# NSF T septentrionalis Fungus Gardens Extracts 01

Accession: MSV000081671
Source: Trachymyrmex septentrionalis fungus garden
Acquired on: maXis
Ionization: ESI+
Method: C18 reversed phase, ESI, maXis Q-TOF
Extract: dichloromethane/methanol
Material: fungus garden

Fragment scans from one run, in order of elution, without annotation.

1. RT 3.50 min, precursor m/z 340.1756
188.081,769 209.104,698 223.143,587 232.097,634 241.020,706 259.081,650 260.092,809 264.115,999 265.976,531 279.107,777 281.071,626 322.164,539 326.028,801 338.145,785

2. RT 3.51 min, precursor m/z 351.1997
193.129,893 213.120,601 217.100,857 222.056,628 224.181,663 235.011,619 262.162,955 266.192,840 279.139,637 280.040,999 288.106,592 296.197,583 332.978,566 335.026,566

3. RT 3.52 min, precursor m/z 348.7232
201.065,999 207.084,792 208.902,754 215.038,877 221.090,528 225.163,905 233.122,754 235.067,867 259.092,509 287.152,565 291.124,858 295.040,811 311.032,669 342.115,735

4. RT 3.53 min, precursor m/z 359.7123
196.084,205 216.121,893 217.127,363 218.101,274 226.096,174 240.112,515 251.080,306 262.124,209 271.139,267 293.150,174 315.159,412 321.113,229 337.169,999 337.665,369

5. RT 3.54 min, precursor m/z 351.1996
199.091,999 213.121,643 233.083,623 262.140,477 279.170,395 282.189,541 287.173,516 287.202,528 300.169,458 304.148,477 304.203,719 332.180,465 349.184,471 349.222,312

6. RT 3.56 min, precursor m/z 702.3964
203.026,37 230.114,49 254.111,32 338.103,31 354.983,32 368.457,38 374.133,35 433.031,40 451.494,48 455.667,31 486.363,38 519.329,33 627.257,38 702.398,999

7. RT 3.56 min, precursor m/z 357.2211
187.068,100 201.104,79 202.107,416 207.971,147 216.122,999 217.125,99 227.102,90 228.124,82 242.146,103 279.073,100 309.115,87 310.027,113 313.681,84 341.254,111

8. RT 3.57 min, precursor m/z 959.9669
230.112,166 349.229,201 411.690,159 507.521,194 526.831,238 564.859,153 595.181,190 626.680,181 720.512,146 752.161,149 797.747,199 812.893,166 916.123,147 957.988,999

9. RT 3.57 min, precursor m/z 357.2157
183.149,71 184.139,123 202.106,369 204.125,67 216.124,999 217.123,97 249.119,114 255.013,80 263.117,88 284.181,60 298.196,93 303.124,79 324.218,155 330.204,80

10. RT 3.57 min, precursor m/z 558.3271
217.130,158 236.072,129 245.118,154 263.136,736 264.137,125 276.143,128 276.918,173 294.007,151 328.214,126 329.241,159 358.143,132 360.193,999 361.190,178 369.224,125

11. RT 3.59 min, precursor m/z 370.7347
188.069,999 195.124,790 209.971,735 210.109,757 212.143,779 243.211,713 259.106,900 277.000,768 284.319,713 308.978,746 317.062,702 355.171,768 362.045,713 369.193,790

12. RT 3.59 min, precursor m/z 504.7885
183.148,168 198.132,219 201.036,205 213.086,306 226.123,264 227.122,219 230.114,978 325.189,591 339.209,679 340.200,182 422.174,175 435.202,177 466.273,227 468.245,999

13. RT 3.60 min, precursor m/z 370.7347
177.110,694 218.105,410 219.089,451 224.061,687 227.072,520 243.118,638 243.240,465 257.098,854 272.093,597 295.150,777 319.106,562 329.197,624 329.226,999 369.231,514

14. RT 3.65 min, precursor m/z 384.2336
183.149,501 184.151,108 185.152,49 205.132,999 210.082,62 221.137,47 246.154,61 256.164,52 259.157,48 294.115,56 341.238,49 357.007,41 363.183,46 365.157,43

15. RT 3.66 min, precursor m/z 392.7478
201.119,316 216.052,327 239.148,999 240.069,359 244.087,409 253.105,348 262.969,373 295.098,437 308.205,313 327.142,398 337.079,363 347.163,451 352.149,313 391.193,637

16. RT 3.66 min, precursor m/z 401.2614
177.116,174 196.087,374 218.097,165 225.067,236 240.110,247 259.083,239 262.130,195 277.096,200 284.134,179 293.145,165 359.680,190 381.197,999 381.692,309 399.286,183

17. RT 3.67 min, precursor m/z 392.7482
178.110,439 192.140,494 202.040,394 221.137,450 239.147,361 255.110,605 266.892,394 287.152,999 308.204,472 328.147,433 331.158,527 372.021,411 377.108,383 391.186,450

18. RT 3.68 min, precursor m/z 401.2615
178.107,363 217.103,666 218.101,655 227.108,418 233.071,500 262.117,488 284.142,381 305.146,374 306.147,751 321.085,370 360.244,359 365.152,588 381.198,999 381.688,584

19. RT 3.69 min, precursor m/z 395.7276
190.029,394 215.141,639 219.070,515 230.109,999 238.114,403 245.156,407 246.896,291 249.081,450 282.143,347 310.882,407 350.114,412 359.251,339 363.006,291 383.085,266

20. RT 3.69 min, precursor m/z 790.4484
211.143,47 213.090,48 240.997,46 242.981,51 253.070,53 417.440,51 432.951,42 483.491,43 488.041,43 547.671,55 555.643,58 666.180,48 739.304,46 790.447,999

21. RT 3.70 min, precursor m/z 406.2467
198.119,708 206.115,781 215.184,682 225.120,622 246.150,589 261.134,999 269.131,662 275.041,701 307.147,701 308.868,589 361.241,622 391.198,648 403.219,569 403.706,999

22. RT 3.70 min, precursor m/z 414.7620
196.101,289 229.001,322 230.151,358 233.078,329 237.127,279 262.941,401 292.048,322 305.160,332 351.157,289 369.217,273 372.687,999 373.689,339 398.947,286 413.197,861

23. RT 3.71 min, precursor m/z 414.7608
177.111,835 179.131,546 195.120,999 233.082,781 239.154,940 252.110,735 272.833,582 288.142,540 294.163,570 331.213,588 337.170,558 347.137,570 354.875,576 413.258,558

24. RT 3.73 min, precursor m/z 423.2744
199.019,320 218.101,436 233.071,439 240.112,477 261.131,520 262.122,999 284.141,342 321.115,307 375.201,378 386.161,325 391.191,624 403.212,738 403.709,614 421.176,340

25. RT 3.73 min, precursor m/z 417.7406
166.093,553 213.116,624 241.101,672 243.106,672 259.111,791 265.165,606 283.178,648 294.022,571 305.155,999 307.183,523 349.195,708 391.199,636 395.197,541 398.229,523

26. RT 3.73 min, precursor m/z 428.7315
203.153,34 214.129,35 227.113,41 255.124,32 256.145,33 287.146,34 305.157,39 378.156,30 404.203,37 425.721,153 426.226,53 426.723,32 427.216,98 428.731,999

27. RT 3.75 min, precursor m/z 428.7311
188.076,166 202.102,122 212.161,119 218.104,151 221.146,124 227.170,130 263.141,150 298.816,124 347.159,133 425.726,305 425.780,128 426.225,347 427.215,278 428.733,999

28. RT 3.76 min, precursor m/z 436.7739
215.089,424 218.134,447 221.135,999 229.117,441 232.167,541 246.122,452 249.080,435 252.164,670 291.111,675 309.190,430 338.338,441 347.165,586 358.233,435 435.213,569

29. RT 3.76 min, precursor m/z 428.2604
195.120,999 211.066,364 213.117,432 226.123,671 229.157,495 235.118,521 256.152,390 256.894,359 280.173,437 381.118,364 391.194,359 406.215,354 409.197,515 425.741,505

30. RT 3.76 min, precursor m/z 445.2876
173.132,349 196.085,365 217.098,653 221.140,559 233.068,954 251.079,372 260.105,362 262.133,359 271.130,340 347.163,821 403.212,327 425.220,999 425.723,967 435.224,437

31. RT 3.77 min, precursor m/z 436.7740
176.019,320 177.111,587 178.117,452 202.089,346 221.137,999 222.137,349 229.093,324 238.084,330 261.125,625 331.179,380 347.168,330 371.159,339 391.193,346 391.211,349

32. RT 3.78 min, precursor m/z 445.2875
218.096,261 240.115,378 249.121,328 261.124,231 262.121,494 271.137,208 287.144,209 321.123,288 328.157,250 419.224,208 425.223,999 425.723,279 435.217,276 437.238,215

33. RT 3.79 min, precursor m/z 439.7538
199.092,695 202.114,536 230.112,492 233.071,685 287.148,999 305.154,579 331.166,473 343.123,671 349.176,676 356.157,632 391.202,526 419.222,680 435.225,473 437.226,502

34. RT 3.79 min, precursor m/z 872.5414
219.121,726 304.154,999 380.714,453 395.663,526 495.201,497 539.017,468 551.115,473 557.230,507 614.803,468 616.143,482 674.379,521 809.304,492 855.539,663 872.544,945

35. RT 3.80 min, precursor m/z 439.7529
188.101,480 220.061,811 221.144,468 258.168,519 259.005,617 293.937,474 294.181,697 306.174,462 320.115,565 326.201,999 356.827,491 393.209,525 404.881,480 435.219,834

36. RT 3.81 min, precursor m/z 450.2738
177.109,682 178.114,565 209.164,317 257.102,393 257.210,331 274.948,310 287.030,300 338.187,331 357.141,307 376.096,337 388.105,341 439.141,317 447.234,999 448.148,386

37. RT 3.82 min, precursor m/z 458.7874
177.112,999 192.052,278 221.138,804 265.182,227 305.164,478 327.204,462 347.160,454 349.191,259 369.146,259 395.191,262 419.219,481 425.725,246 435.222,543 451.237,270

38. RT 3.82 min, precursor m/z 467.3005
177.112,667 210.116,260 218.098,379 221.136,264 284.136,403 287.147,233 328.668,308 331.175,342 375.199,330 391.187,362 419.224,380 435.221,307 447.231,999 447.738,633

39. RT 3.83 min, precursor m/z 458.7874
213.125,434 260.863,417 265.176,400 283.141,425 287.146,999 331.191,434 365.146,412 375.196,378 382.204,378 412.236,468 421.255,374 425.182,455 428.217,404 437.237,591

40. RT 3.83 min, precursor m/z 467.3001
189.111,454 220.094,422 221.138,999 233.068,565 265.158,462 275.140,620 306.162,474 375.201,814 381.196,604 391.200,774 419.226,592 447.235,691 447.741,430 463.257,482

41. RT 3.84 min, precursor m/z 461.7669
177.115,819 212.839,603 243.159,597 259.122,680 305.163,937 331.172,999 347.171,721 375.206,659 393.066,597 397.058,638 417.208,652 435.215,888 437.244,950 460.261,611

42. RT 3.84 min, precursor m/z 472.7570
199.091,48 207.143,31 281.160,27 296.144,30 323.099,30 343.144,27 369.173,26 408.195,27 448.227,26 464.260,27 469.750,175 470.252,206 470.755,58 472.759,999

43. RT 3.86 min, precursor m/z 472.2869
175.099,245 217.086,238 217.107,289 221.137,253 225.029,243 296.213,276 344.044,238 344.145,307 381.017,345 418.151,332 439.225,238 469.247,999 469.761,593 470.253,271

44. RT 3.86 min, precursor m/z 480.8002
177.111,999 184.073,424 221.136,815 263.096,371 283.174,508 299.095,394 306.109,371 309.188,378 338.125,368 347.172,454 375.210,378 391.193,571 435.217,524 479.247,949

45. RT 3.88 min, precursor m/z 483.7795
177.110,803 199.102,999 206.121,695 215.138,767 232.099,652 261.120,666 273.171,803 287.149,717 304.135,644 332.186,659 347.168,673 419.225,941 436.220,803 481.262,919

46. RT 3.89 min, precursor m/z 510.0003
199.125,780 255.069,643 257.030,699 273.779,593 293.140,724 312.944,587 327.215,656 342.970,699 409.173,774 424.490,843 433.477,793 442.468,580 445.209,999 480.474,787

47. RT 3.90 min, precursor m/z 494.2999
177.111,247 214.037,230 240.120,233 264.121,240 278.061,207 331.173,402 347.130,216 353.007,268 412.657,216 435.231,209 470.258,209 491.265,797 491.765,999 492.256,223

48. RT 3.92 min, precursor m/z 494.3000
177.110,894 202.112,347 207.976,375 215.141,400 237.099,343 324.088,375 325.811,315 337.998,361 353.191,326 392.165,354 441.804,347 455.263,515 491.261,999 491.788,364

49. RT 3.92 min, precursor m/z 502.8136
177.113,863 201.122,555 221.135,999 243.116,974 245.130,411 247.135,576 261.158,440 283.177,406 305.158,406 339.965,449 375.194,495 377.220,428 405.034,428 493.895,436

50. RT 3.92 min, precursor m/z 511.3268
168.102,453 177.112,535 221.141,523 262.122,630 309.193,487 327.203,531 356.154,417 391.194,505 395.482,759 424.464,505 445.095,472 479.251,601 481.267,594 491.265,999

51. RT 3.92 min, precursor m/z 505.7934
177.113,734 219.122,405 221.139,411 239.153,345 263.139,345 287.141,999 325.135,431 348.168,345 349.190,740 391.194,471 393.206,398 424.487,395 463.236,521 504.282,385

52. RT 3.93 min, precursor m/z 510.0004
213.121,992 245.121,744 296.170,724 328.192,724 359.178,952 368.983,731 392.181,784 424.474,999 441.185,657 443.181,731 454.947,818 461.176,657 478.263,979 508.308,791

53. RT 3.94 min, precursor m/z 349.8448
175.026,512 189.045,488 192.077,433 207.053,439 211.038,795 213.035,421 230.043,415 234.058,530 240.116,602 261.059,475 293.136,999 303.111,439 322.134,620 336.137,409

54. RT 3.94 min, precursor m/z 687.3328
212.101,295 217.082,298 229.154,999 440.253,159 440.521,117 516.206,117 534.218,139 535.764,111 601.310,106 602.267,102 619.274,106 647.304,106 651.281,106 685.391,792

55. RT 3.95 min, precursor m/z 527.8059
177.110,989 199.129,383 221.137,686 287.146,640 303.145,352 347.168,541 375.201,456 393.207,412 394.213,441 419.228,475 435.220,999 437.242,366 463.247,366 479.245,630

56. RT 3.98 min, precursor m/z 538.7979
199.096,30 283.183,24 356.991,24 380.852,22 399.192,40 403.206,25 461.551,22 463.243,23 483.740,28 500.188,19 535.281,45 535.790,146 536.287,115 538.797,999

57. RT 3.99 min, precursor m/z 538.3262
177.113,670 221.150,193 223.158,209 292.098,184 312.196,158 322.658,174 326.208,274 327.200,260 379.199,164 388.137,212 399.181,175 535.289,999 535.792,889 536.291,470

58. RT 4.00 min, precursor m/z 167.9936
167.993,999 168.042,107

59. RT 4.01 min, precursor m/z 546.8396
177.113,999 221.137,853 307.117,350 335.025,334 352.328,297 371.222,347 375.205,450 377.208,286 393.207,580 419.221,358 463.242,339 479.245,453 492.150,300 525.292,376

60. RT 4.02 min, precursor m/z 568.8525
177.111,999 177.133,444 199.126,303 219.128,451 221.139,469 283.177,669 287.145,338 331.174,431 347.164,315 393.872,295 435.218,562 523.276,441 525.291,401 567.301,484

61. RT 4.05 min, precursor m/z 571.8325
177.113,675 214.064,728 239.145,919 243.120,827 331.188,807 391.188,780 393.200,900 397.119,721 413.281,675 430.515,688 496.727,715 512.258,774 525.305,847 569.306,999

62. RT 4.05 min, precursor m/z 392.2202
174.072,999 197.083,721 218.091,639 232.095,774 240.111,721 293.136,999 299.076,706 303.115,721 322.156,654 337.668,691 350.177,699 356.145,871 374.310,736 381.204,676

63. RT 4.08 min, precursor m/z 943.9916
424.481,303 439.354,108 451.491,127 451.997,105 480.485,177 480.976,140 498.989,139 577.319,107 594.305,120 643.306,107 700.155,119 901.996,106 902.996,120 943.986,999

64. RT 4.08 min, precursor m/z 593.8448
195.124,506 221.141,771 265.162,735 303.149,479 391.202,780 393.211,516 419.213,488 435.215,999 435.959,520 485.754,598 508.283,493 523.287,634 525.287,607 569.299,652

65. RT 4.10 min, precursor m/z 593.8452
177.139,628 178.116,748 210.114,718 221.140,993 238.162,544 384.054,688 392.204,604 397.221,557 413.729,616 448.832,634 479.142,634 481.262,999 494.215,658 591.283,634

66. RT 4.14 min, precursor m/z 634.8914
166.090,246 177.111,496 199.121,217 219.119,205 221.135,999 239.165,191 283.176,388 327.205,213 331.175,239 353.215,204 375.200,209 435.221,186 551.295,234 596.335,194

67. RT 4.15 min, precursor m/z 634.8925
177.109,420 188.099,408 219.121,637 221.137,999 309.190,387 310.195,673 331.172,710 353.226,305 371.223,426 419.217,350 441.268,344 480.267,350 567.303,512 589.555,320

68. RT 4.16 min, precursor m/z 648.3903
177.114,799 179.094,167 188.100,350 221.137,999 265.160,198 309.192,164 331.169,218 375.195,181 568.304,200 595.328,226 645.350,591 645.859,348 646.356,435 646.845,238

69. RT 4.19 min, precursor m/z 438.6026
195.120,697 221.137,464 257.896,572 291.985,578 295.188,416 299.042,524 319.004,432 329.223,513 342.181,437 387.474,616 391.200,886 393.210,999 408.868,519 418.171,432

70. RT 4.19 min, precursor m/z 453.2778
177.106,365 277.107,300 287.146,477 305.154,253 321.127,397 349.186,793 393.202,461 419.238,310 437.243,999 438.231,338

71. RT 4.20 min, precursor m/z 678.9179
177.109,947 199.093,270 219.122,580 221.138,999 241.122,247 243.142,281 265.162,480 309.187,407 327.201,580 351.205,290 371.223,372 391.184,247 547.326,329 613.324,242

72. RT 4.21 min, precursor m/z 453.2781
177.118,757 188.103,481 247.086,462 262.127,410 303.140,440 340.143,459 349.185,559 358.685,529 391.196,574 393.207,999 397.064,425 434.986,432 437.239,459 441.743,410

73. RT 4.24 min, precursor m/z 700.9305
166.099,184 177.111,999 203.126,242 221.141,491 247.152,278 265.163,321 283.174,164 309.185,188 371.227,317 503.297,242 531.291,157 552.564,182 569.317,234 683.383,172

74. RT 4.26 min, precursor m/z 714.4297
177.114,999 190.119,376 199.123,580 221.139,807 253.170,354 283.177,341 438.487,388 503.917,372 537.103,344 560.452,428 585.345,329 699.379,351 711.399,968 711.909,503

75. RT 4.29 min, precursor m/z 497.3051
219.146,370 233.069,481 275.100,284 283.174,353 305.155,321 349.182,390 375.197,296 393.208,661 424.493,254 435.215,419 436.066,279 437.232,506 481.263,999 482.249,301

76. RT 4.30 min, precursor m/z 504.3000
196.087,405 213.134,373 221.148,466 367.970,370 393.210,999 394.217,523 437.236,842 481.252,428

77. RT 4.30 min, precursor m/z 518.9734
177.111,823 262.122,515 393.212,851 437.242,855 481.263,999

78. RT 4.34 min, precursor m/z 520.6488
175.122,320 177.113,999 187.111,341 221.139,460 223.150,420 241.150,348 295.137,344 368.990,316 369.971,351 386.474,429 403.675,441 424.465,520 442.486,623 451.486,579

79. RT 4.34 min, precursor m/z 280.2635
165.885,175 175.147,139 191.977,105 194.106,79 195.949,127 198.191,110 203.097,131 205.128,77 206.152,79 216.089,87 237.084,82 248.121,144 280.267,999

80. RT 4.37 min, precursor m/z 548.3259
177.112,895 188.101,427 198.077,323 210.121,326 221.139,999 223.150,451 240.125,373 283.190,350 305.155,410 321.133,390 422.232,458 481.267,949 525.963,458 536.250,424

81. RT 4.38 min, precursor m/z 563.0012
177.120,591 199.124,560 221.136,999 265.160,673 481.258,649 507.281,676 523.275,691 539.992,502 551.312,634

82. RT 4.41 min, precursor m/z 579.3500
177.112,999 188.104,443 199.107,247 210.116,298 221.137,819 222.140,351 243.117,332 309.185,421 349.179,215 353.214,387 481.257,200 507.272,257 525.288,318 569.308,241

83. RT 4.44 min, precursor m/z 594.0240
177.111,929 199.095,271 219.119,286 221.138,999 223.152,226 307.153,292 347.170,267 391.193,451 424.212,260 439.276,254 447.293,239 525.297,519 538.797,248 551.293,260

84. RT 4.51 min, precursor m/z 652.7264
175.087,315 177.112,999 188.110,209 210.114,289 219.124,270 221.136,632 223.155,256 239.153,254 292.135,209 327.200,218 423.122,204 481.259,212 497.735,212 634.284,205

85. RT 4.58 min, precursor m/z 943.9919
217.189,83 271.157,74 340.152,72 424.490,97 442.489,79 480.480,106 489.900,85 513.156,84 579.991,89 635.708,102 662.012,88 758.486,120 759.082,80 943.998,999

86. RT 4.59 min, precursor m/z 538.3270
174.074,400 177.110,999 188.100,539 196.086,480 221.138,544 243.122,527 327.200,628 349.179,788 350.181,400 391.199,438 393.209,921 437.238,946 481.261,544 525.287,727

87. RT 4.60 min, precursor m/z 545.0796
175.090,324 177.111,935 196.085,437 219.127,432 221.139,999 261.113,415 393.207,411 437.237,641 453.213,345 481.265,505 525.286,405 526.294,300 527.287,518 535.784,418

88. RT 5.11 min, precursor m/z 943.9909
331.039,89 353.918,87 424.487,104 425.156,271 480.482,145 542.785,110 572.990,84 650.122,109 846.131,102 869.493,96 902.009,170 921.051,120 940.547,119 943.986,999

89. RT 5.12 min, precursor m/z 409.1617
194.113,77 200.042,74 201.022,71 215.108,70 226.048,61 231.216,73 263.076,93 267.099,66 281.101,79 295.110,112 298.133,61 344.133,86 346.090,67 409.158,999

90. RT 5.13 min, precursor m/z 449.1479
175.013,36 202.104,21 211.091,23 227.047,65 236.958,24 239.048,59 260.993,33 266.180,26 312.047,23 337.024,999 338.030,123 339.023,23 393.085,660 394.090,52

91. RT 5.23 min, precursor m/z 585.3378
197.132,51 202.106,423 216.122,199 217.132,50 324.216,304 331.182,108 337.096,67 350.240,73 371.218,999 372.219,224 391.164,66 397.234,82 428.145,51 585.331,81
